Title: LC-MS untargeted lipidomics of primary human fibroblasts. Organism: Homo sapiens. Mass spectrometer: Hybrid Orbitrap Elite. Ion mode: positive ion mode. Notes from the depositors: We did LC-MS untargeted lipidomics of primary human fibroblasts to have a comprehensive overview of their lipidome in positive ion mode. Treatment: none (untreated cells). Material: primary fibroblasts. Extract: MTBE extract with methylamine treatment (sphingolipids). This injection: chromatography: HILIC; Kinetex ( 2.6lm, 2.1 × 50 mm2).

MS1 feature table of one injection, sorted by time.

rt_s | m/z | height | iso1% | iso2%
125 | 359.291 | 9.1e3 | - | -
125 | 331.209 | 7.9e3 | - | -
125 | 682.488 | 7.8e3 | - | -
125 | 598.489 | 7.5e3 | - | -
125 | 297.242 | 5.7e3 | - | -
125 | 546.400 | 4.6e3 | - | -
125 | 624.483 | 4.5e3 | - | -
125 | 403.325 | 4.4e3 | - | -
125 | 331.169 | 3.4e3 | - | -
126 | 227.176 | 2.0e4 | - | -
126 | 709.515 | 2.0e4 | - | -
126 | 498.415 | 1.1e4 | - | -
126 | 544.384 | 8.3e3 | - | -
126 | 568.421 | 7.7e3 | - | -
126 | 317.243 | 7.4e3 | - | -
126 | 590.426 | 6.4e3 | - | -
126 | 259.190 | 6.3e3 | - | -
126 | 328.285 | 6.2e3 | - | -
126 | 429.405 | 5.9e3 | - | -
126 | 365.291 | 5.8e3 | - | -
126 | 394.352 | 5.6e3 | - | -
126 | 223.169 | 5.2e3 | - | -
127 | 217.105 | 2.7e4 | - | -
127 | 254.196 | 2.5e4 | - | -
127 | 212.149 | 2.2e4 | - | -
127 | 447.347 | 1.6e4 | 37 | -
127 | 330.009 | 1.1e4 | - | -
127 | 209.103 | 9.4e3 | - | -
127 | 321.254 | 9.2e3 | - | -
127 | 369.125 | 8.1e3 | - | -
128 | 251.000 | 1.1e4 | - | -
128 | 289.274 | 8.7e3 | - | -
128 | 529.392 | 6.8e3 | - | -
128 | 302.207 | 4.3e3 | - | -
129 | 320.270 | 9.2e3 | - | -
129 | 542.368 | 7.2e3 | - | -
129 | 240.196 | 7.1e3 | - | -
129 | 425.363 | 6.3e3 | - | -
129 | 353.269 | 5.8e3 | - | -
129 | 214.180 | 5.7e3 | - | -
